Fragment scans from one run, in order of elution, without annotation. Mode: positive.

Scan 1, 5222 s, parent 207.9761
207.9763 100
166.0864 3
190.1234 3
190.1595 2
148.1112 1
125.0710 1
113.1377 1
202.8173 1
164.0644 1
96.0067 1
132.8783 1
158.1246 1
158.1345 1

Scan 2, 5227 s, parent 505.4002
487.4953 100
497.1572 34
445.2027 33
469.4626 22
488.3736 20
420.0842 14
462.3215 11
447.3315 10
409.2899 9
491.4720 8
355.0452 7
336.0045 6
388.1878 6
411.3194 6
477.3948 6
442.1930 6
335.3562 5
169.0915 5
253.1923 5
422.0241 5
343.1353 5
283.0720 5

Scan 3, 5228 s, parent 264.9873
222.9769 100
264.9869 71
223.9781 68
224.9789 28
221.9925 8
247.9717 3
207.0031 2
133.1419 2

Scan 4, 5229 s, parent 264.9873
133.0484 100
247.2427 95
132.0279 85
205.0585 39
123.0777 17
180.9595 16
134.1046 15
222.0988 14
137.0495 12
209.1475 12
149.1944 12
219.2002 11
248.2416 9
151.0863 6
237.1578 6
206.1205 6
223.1627 6
145.1392 6
163.1143 5
187.1802 5
191.2436 5
135.0799 5

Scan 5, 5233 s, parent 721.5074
184.0148 100
703.6551 88
661.4122 67
597.6342 49
704.7125 43
663.4142 25
647.3200 25
658.6140 22
580.6659 19
589.5869 18
702.5665 17
393.3368 17
685.9020 14
667.6741 13
637.3502 13
634.7029 13
606.8369 13
636.6166 13
445.4284 10
546.4064 10
603.5746 10
581.5302 10

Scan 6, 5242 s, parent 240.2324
181.0235 100
182.0662 78
180.1114 47
222.2044 26
223.1638 13
198.0786 7
195.1262 6
196.2137 6
166.1878 5
183.2097 4
178.2190 4
200.0468 3
134.1650 3
199.0745 3
213.1740 3
151.9332 3
177.1148 3
123.0936 2
179.0675 2
95.0320 2
137.1378 2

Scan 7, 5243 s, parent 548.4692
530.4910 100
475.5522 95
531.5447 92
489.3724 40
490.4703 38
488.3884 37
474.8777 37
305.2297 29
463.7729 25
306.3591 21
418.2953 17
466.3151 17
491.4908 16
512.3177 15
540.0390 15
341.3043 12
507.4124 11
459.0058 11
516.6102 11
298.9338 10
486.4608 10
270.3347 10

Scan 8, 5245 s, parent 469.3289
329.0666 100
452.3911 87
451.3809 63
409.2124 33
411.2139 25
410.2806 23
460.7778 22
330.2259 14
395.2789 11
430.3807 11
385.1318 10
433.2353 10
351.1220 10
387.0462 8
213.0894 6
295.2004 6
425.5145 6
339.1790 5
383.0399 5
439.4197 5
289.0251 5
282.0898 5

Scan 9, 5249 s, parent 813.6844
183.9884 100
795.7418 29
754.6593 16
755.7230 8
753.7405 7
756.5682 4
630.6487 3
796.6435 3
728.7241 3
729.6055 2
560.8042 2
558.6766 2
529.3659 2

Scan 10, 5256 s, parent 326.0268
266.1056 100
267.0801 42
308.3302 37
309.2141 17
307.3350 15
265.2515 10
284.1934 8
269.1334 7
298.2825 5
272.1191 5
182.1511 5
281.2617 5
289.7620 4
227.1451 4
268.1071 4
193.1613 4
251.1488 3
275.2534 2
219.2117 2
294.3313 2
264.2165 2
208.1631 2

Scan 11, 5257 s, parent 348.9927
288.9824 100
205.9597 61
124.0526 40
183.8802 39
165.0423 38
209.2134 37
156.1167 37
346.2498 36
314.0583 32
103.9972 30

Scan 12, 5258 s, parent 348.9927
331.3905 100
330.3987 41
332.3723 29
307.2787 28
291.1382 25
251.2924 22
303.0708 22
285.3396 20
167.0860 20
109.1157 17
286.1011 15
340.1699 15
85.9193 13
246.2018 13
249.2500 12
211.0384 12
321.3780 12
193.2368 10
231.2726 9
151.1687 9
267.0891 9
261.1828 9

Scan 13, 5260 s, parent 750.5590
626.7848 100
184.1262 59
364.3651 49
690.7762 40
732.8865 38
185.0886 34
390.4341 34
609.6978 28
731.7424 27
627.7483 24
733.7674 22
715.8735 22
392.4135 19
493.6589 16
387.2249 16
186.2158 15
604.6371 14
495.4486 14
361.4304 14
365.2618 14
678.6617 13
666.5587 13

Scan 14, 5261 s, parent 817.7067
184.0540 100
799.8506 37
185.0147 28
758.7816 14
186.1239 8
800.8596 5
693.8920 4
757.9133 4
781.8378 3
439.3525 2
685.6247 2
575.5349 2
777.7525 2
756.3644 2
556.5435 2
775.9017 2

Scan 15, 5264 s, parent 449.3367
150.0262 100
179.0267 93
149.0234 57
224.9783 40
239.1629 38
132.1343 38
205.9614 36
164.8717 34
440.7408 33
141.8953 32
121.8529 31
194.1933 30
186.0070 29
186.0014 28

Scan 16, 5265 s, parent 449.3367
431.5266 100
141.1172 64
291.2166 59
290.1785 55
389.1955 43
142.1071 30
85.1104 26
309.2143 26
391.2945 22
289.1363 22
363.3873 19
433.1426 19
98.9936 17
308.1576 17
432.3097 14
413.3917 9
388.0038 7
378.4495 7
441.2449 7
353.3753 7
340.1867 6
333.2046 6

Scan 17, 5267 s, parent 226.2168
166.1325 100
208.2246 78
86.0910 37
167.1974 28
180.0478 27
181.0375 20
185.0060 19
141.0805 18
209.1115 17
185.8719 10
184.1214 10
123.1181 8
198.1299 8
139.9672 6
168.1740 5
169.0948 3
197.0749 3
191.2191 3
199.0025 3
152.1458 2
93.9380 2

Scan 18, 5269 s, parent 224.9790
224.9790 100
166.9574 13
179.0270 4
138.0003 3
196.9660 2
183.1128 1
162.0004 1
164.9219 1
197.0375 1
184.9676 1
207.9746 1
105.0333 1

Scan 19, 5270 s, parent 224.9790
179.1721 100
207.1183 93
183.1464 24
165.1645 15
183.9889 14
163.1141 8
168.9538 8
189.1981 7
167.1381 6
136.8893 6
208.2152 6
127.1684 5
168.0901 5
119.1072 4
125.1509 4
211.2136 3
95.1209 3
170.0594 2
115.0368 2

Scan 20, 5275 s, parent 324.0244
264.9875 100
264.0034 47
222.9769 19
179.0271 2

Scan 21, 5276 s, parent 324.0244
265.1001 100
263.9642 91
306.3329 79
180.0949 48
307.2756 47
305.2646 47
282.3091 32
266.0407 30
296.2222 17
221.2045 14
193.0585 14
268.2473 12
254.2650 12
288.1677 11
280.1328 11
246.2107 10
240.1896 9
181.1549 9
279.2278 8
281.0643 8
178.9511 8
289.2016 7

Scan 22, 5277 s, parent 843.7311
183.9762 100
825.8326 51
785.8159 10
783.7472 9
758.5862 5
184.9786 4
722.0363 4
784.7670 3
587.6315 3
808.8598 2
559.6208 2

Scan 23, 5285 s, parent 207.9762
207.9761 100
166.0860 4
190.1573 2
190.1222 1
166.1238 1
148.1116 1
168.1670 1
105.9981 1

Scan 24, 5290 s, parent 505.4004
487.5299 100
447.3124 52
445.1173 32
488.3733 29
478.0482 19
496.9147 17
420.9372 16
469.7853 16
420.1728 15
323.2208 13
417.3123 13
446.0371 12
489.1727 10
283.1645 9
379.4321 9
299.0382 9
473.4370 8
470.9572 8
419.0894 7
333.3717 6
209.0671 6
355.1749 6

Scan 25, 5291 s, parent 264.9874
222.9772 100
223.9784 71
264.9873 71
224.9792 27
221.9930 8
247.9721 3
207.0037 3

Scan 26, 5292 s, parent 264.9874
132.0749 100
133.1445 75
247.3004 73
134.1137 19
181.1322 18
229.1318 17
237.1740 12
187.1769 11
205.1126 10
248.2220 10
221.2600 10
246.2236 10
177.0711 7
120.9976 6
204.1209 5
222.9185 5
191.0950 5
168.1622 5
80.9993 5
128.8307 5
219.0404 5
183.0870 4

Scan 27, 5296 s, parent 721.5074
183.9862 100
703.6443 65
704.6021 56
661.3459 36
663.6351 35
639.4022 34
662.9755 27
580.5873 23
702.6913 23
664.4456 21
595.2295 21
658.5764 20
397.3696 19
469.4650 18
597.5404 18
380.4275 18
561.4693 17
685.6880 17
491.1323 16
633.7145 16
624.4818 15
705.7556 14

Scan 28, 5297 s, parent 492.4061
447.3262 100
475.4457 94
474.4119 93
434.3188 27
433.2281 26
407.3392 22
432.2339 22
483.9045 15
463.9607 14
411.1895 13
418.4670 13
267.2444 12
392.7243 12
405.2043 12
451.1872 10
343.1354 9
394.2480 9
396.4413 9
483.0899 8
271.3045 8
109.0714 7
352.1598 7

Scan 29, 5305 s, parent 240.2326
181.0928 100
182.0046 74
180.1826 45
222.2191 32
198.1285 25
179.0344 15
100.0564 14
194.1296 12
154.1670 9
224.1402 8
196.1497 7
138.9890 7
193.0366 7
195.1147 6
155.1277 6
199.0052 5
169.1226 5
212.1334 4
153.1283 3
207.0484 3
142.0257 3
141.0977 3

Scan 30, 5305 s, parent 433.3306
98.9839 100
149.0235 44
210.9507 18
208.9530 16
401.0775 5
205.9574 5
423.0618 4
282.7329 4
206.9701 4
362.2484 4
297.9041 4
216.8128 4
220.8975 3
98.0414 3

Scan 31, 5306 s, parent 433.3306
275.0834 100
289.1314 68
322.9431 55
141.1187 49
415.4417 48
320.9749 48
416.4189 32
85.0441 27
307.1865 24
293.1821 17
148.9790 14
373.2326 14
375.2094 13
99.0600 12
348.1552 11
349.2462 7
387.4001 6
178.0121 6
376.4311 6
210.9728 6
269.0317 5
374.4166 5

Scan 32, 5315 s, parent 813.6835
183.9683 100
795.7292 24
754.6565 18
755.6869 6
796.6526 6
753.6356 5
794.9807 3
629.7539 2
728.5168 2
557.5109 2
756.6192 2

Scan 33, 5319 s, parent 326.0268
266.0244 100
308.3814 46
267.1331 46
307.3128 19
309.2153 17
183.1485 7
127.1264 6
180.9999 5
268.2154 5
281.2035 4
225.2631 4
223.2332 4
123.1262 3
251.2046 3
227.1744 3
122.0831 3
269.2477 3
262.9258 3
265.1638 3
80.9295 3
242.1644 2
241.1138 2

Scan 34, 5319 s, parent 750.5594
184.0733 100
185.0771 23
626.5853 16
186.0789 9
592.1732 5
307.9922 5
540.6147 5
565.8347 5
173.8166 5
561.2407 5
188.8188 4
121.1108 4
128.9691 4

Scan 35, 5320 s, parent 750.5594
626.6622 100
732.7014 35
364.2954 33
184.1631 31
390.2835 31
693.0675 15
690.7440 13
609.8254 13
691.4529 11
734.1713 10
675.9365 9
387.3542 8
677.7095 8
622.9465 8
627.7217 8
706.4658 8
663.6629 8
435.3301 7
745.8661 7
559.8737 7
392.4760 6
707.6282 6

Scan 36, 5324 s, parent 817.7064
184.0269 100
799.9281 36
185.0353 23
800.8586 13
758.7547 11
186.0646 5
757.6553 3
612.8680 2
633.1176 2

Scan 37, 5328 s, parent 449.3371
431.4489 100
291.2095 42
290.1655 33
391.1842 32
142.0817 30
413.4651 23
389.3523 21
85.1065 21
432.4098 18
143.1581 17
309.3518 17
289.3444 16
440.9346 14
365.1426 13
433.2544 12
279.2622 10
393.2186 10
307.2904 10
86.0025 9
308.3818 8
439.9108 8
421.2904 7

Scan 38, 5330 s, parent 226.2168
208.0803 100
166.1410 94
167.1727 71
184.1200 49
209.0185 39
100.0090 29
184.9608 26
181.0742 23
71.8896 22
86.1235 19
156.0950 16
131.0643 12
141.1118 12
191.1987 10
180.1950 8
63.0806 7
185.8508 7
114.1038 7
153.1033 6
172.8037 6
156.9272 5
183.0288 5

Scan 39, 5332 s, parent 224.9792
224.9791 100
166.9574 14
179.0271 4
138.0005 3
183.1128 2
196.9665 2
162.0007 1
184.9677 1
164.9223 1
197.0385 1
105.0329 1
207.9750 1

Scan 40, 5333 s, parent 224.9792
207.1658 100
179.0640 65
183.1005 27
165.1081 22
208.1139 20
184.0902 11
181.1646 10
197.2010 9
137.0382 8
182.0253 8
166.1107 7
161.2009 6
107.1039 5
167.0987 5
189.1546 5
151.1824 5
193.1233 4
168.0995 4
109.1359 4
147.1154 3
171.2008 3
157.1342 3

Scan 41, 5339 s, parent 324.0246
264.0684 100
306.2074 88
265.0328 52
305.1949 43
307.2820 21
266.1403 13
224.1534 12
259.9890 10
180.0060 10
281.1602 10
181.0266 10
239.1649 9
179.0254 9
261.0849 8
123.0521 7
121.0377 7
242.1237 6
296.1737 5
212.1748 5
209.0535 5
279.2607 5
263.0985 5

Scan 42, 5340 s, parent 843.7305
183.9567 100
825.7943 33
784.7752 11
826.7531 9
785.7222 8
559.5432 5
783.6001 4
760.7994 4
347.3548 3
719.7679 3
814.5870 3
615.8147 3
758.2499 3
781.7556 2
687.3088 2
807.5606 2
185.1321 2
663.8314 2

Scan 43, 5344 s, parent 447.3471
289.1057 100
141.0455 87
307.1734 38
85.0308 22
99.1175 21
148.9946 7
429.3468 5
431.0763 3

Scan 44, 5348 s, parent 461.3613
149.0235 100
222.9760 23
137.9993 8
223.9781 8
178.1800 8
179.0257 7
132.1734 7
179.0400 7
103.9480 6
131.8255 6
109.8568 5

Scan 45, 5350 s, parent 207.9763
207.9761 100
166.0857 1
101.9700 1
134.8415 1
121.0025 1
118.9826 1

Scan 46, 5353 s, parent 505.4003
487.4354 100
488.5209 46
447.2504 24
445.3135 19
496.8919 15
255.1585 12
446.2398 7
489.2631 7
422.4290 7
345.4268 7
431.4128 6
235.2576 6
227.2106 5
497.5328 5
382.3516 5
443.8932 5
313.1750 4
219.0642 4
344.0050 4
486.4179 4
406.3803 4
411.4180 4

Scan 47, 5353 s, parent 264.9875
222.9770 100
223.9783 75
264.9871 74
224.9791 29
221.9931 8
247.9724 2
133.1417 2
132.1384 2

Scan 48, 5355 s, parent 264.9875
133.0123 100
132.1052 82
247.1487 77
205.0265 25
181.0617 22
134.1064 19
223.1172 13
124.9905 12
219.0832 8
151.1485 8
209.0945 7
207.0296 7
177.1847 7
204.1086 7
229.2178 6
147.1353 6
135.1176 5
206.0785 4
237.1247 4
146.0953 4
169.1350 4
190.9739 4

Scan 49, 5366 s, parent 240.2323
181.0231 100
181.9635 91
180.1046 57
222.2581 40
223.2340 28
198.1122 12
196.1373 11
199.1216 9
207.2492 5
152.1380 5
184.2088 5
179.1196 4
112.0757 4
178.2141 3
210.2601 3
154.1779 3
111.1446 3
139.0318 3
204.2124 2
136.0408 2

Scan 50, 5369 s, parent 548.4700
475.4572 100
531.4234 87
530.3858 60
539.9556 51
489.2943 26
540.5966 25
488.2673 23
490.4023 23
471.4203 17
474.4014 16
503.0889 15
306.1694 14
467.0963 14
384.1801 13
265.2967 11
512.5409 10
413.0694 10
361.3757 9
491.3388 9
435.6624 9
418.4237 9
486.3747 8

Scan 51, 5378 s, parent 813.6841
183.9778 100
795.6127 36
754.5878 17
796.6196 10
753.6118 5
728.7979 4
755.7362 4
756.6005 3
558.7341 3
630.5403 3
557.7896 2
777.6105 2
689.9019 2
731.6169 2

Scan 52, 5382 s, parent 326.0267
266.0496 100
308.3613 66
267.1053 47
309.2502 13
265.0953 12
281.3246 5
280.2001 5
169.0495 4
233.2338 4
282.1771 4
268.1281 4
181.0404 4
226.2317 3
263.0409 3
213.2285 3
291.2903 2
262.2068 2
221.0861 2
167.1232 2
209.0593 2
244.1309 2
142.0630 2

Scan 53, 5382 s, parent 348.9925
288.9828 100
109.1021 45
179.0289 45
347.1037 44
250.1997 44
171.0040 37
190.1635 36
142.9011 32

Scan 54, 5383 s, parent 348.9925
331.4072 100
247.1665 29
195.1241 20
291.1402 19
289.2288 17
332.2304 15
330.3499 13
111.1248 10
279.2324 9
308.1907 9
296.2124 8
293.3087 8
243.2365 8
321.2645 7
267.2719 7
151.8398 7
303.1727 7
304.2204 7
123.0578 6
215.0928 6
167.1609 6
289.9583 6

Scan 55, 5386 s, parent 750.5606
626.8406 100
732.8224 49
184.0110 45
364.3650 44
690.6556 18
387.4764 18
392.3762 16
692.7712 15
732.1778 14
646.0978 12
185.0766 12
733.7189 11
365.1593 10
687.6223 9
474.5800 9
715.3252 8
665.3429 8
615.9219 8
412.3122 8
741.0002 7
377.3872 7
268.0966 7

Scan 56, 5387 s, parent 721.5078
184.0317 100
703.7780 90
704.7271 55
661.6152 49
597.6201 31
660.7385 30
459.3651 26
536.4744 25
591.5826 24
651.4681 22
637.5464 21
579.6781 20
595.3848 19
702.8152 19
271.1865 18
664.2345 18
705.6826 17
663.5250 17
567.2651 17
633.7275 16
239.1139 16
674.4959 15

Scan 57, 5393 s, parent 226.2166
208.1427 100
166.1554 91
167.1690 30
184.0659 25
209.1508 23
185.0405 16
156.0414 10
94.0932 9
164.1328 9
140.9650 8
181.1498 8
180.1837 7
154.1439 7
105.0063 7
153.1833 7
152.1013 6
192.2442 4
99.9828 3
199.0829 3
86.9395 3
145.0234 2
150.1804 2

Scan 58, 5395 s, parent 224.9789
224.9789 100
166.9573 14
179.0269 4
138.0004 3
183.1128 1
196.9663 1
162.0003 1
184.9678 1
207.9757 1
164.9221 1
105.0334 1
197.0373 1

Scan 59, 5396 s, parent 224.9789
207.1680 100
179.0064 75
183.9591 22
183.1107 21
189.1627 20
168.1527 8
165.1071 7
162.9626 6
169.1429 5
150.8994 5
137.0461 4
138.1611 4
109.1312 4
147.0005 4
201.9193 3
210.0732 3
209.1062 3
128.0405 3
197.1752 3
123.1123 3
125.0563 3
181.1011 2

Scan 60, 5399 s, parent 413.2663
301.1613 100
395.2955 14
302.2388 8
328.0757 6
170.9882 5
353.3689 4
396.3559 3
354.6952 3
189.1610 3
273.2975 2
377.3022 2

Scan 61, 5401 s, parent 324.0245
264.9872 100
264.0031 42
222.9769 19

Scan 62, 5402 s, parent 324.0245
264.0683 100
306.3378 82
265.0533 52
305.3028 46
265.9972 32
179.1254 28
307.2019 26
262.1711 11
280.3419 9
282.1119 9
137.1433 9
226.2244 9
267.2607 8
277.2907 8
314.9039 7
281.2206 7
288.3538 7
180.1447 6
239.1373 5
149.0630 5
296.2823 5
164.0761 4

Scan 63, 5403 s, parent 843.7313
183.9595 100
825.7979 52
785.8324 7
783.5023 6
784.8957 5
807.9390 4
184.8784 4
393.4106 2
826.9077 2
658.7045 2
784.2194 2
800.2601 2
627.5137 2

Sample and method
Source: Homo sapiens
Instrument: LTQ Orbitrap Velos
Method: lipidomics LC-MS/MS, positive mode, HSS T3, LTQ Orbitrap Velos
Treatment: icMERS-CoV infection
Material: primary lung fibroblasts
Time: 36 h
Data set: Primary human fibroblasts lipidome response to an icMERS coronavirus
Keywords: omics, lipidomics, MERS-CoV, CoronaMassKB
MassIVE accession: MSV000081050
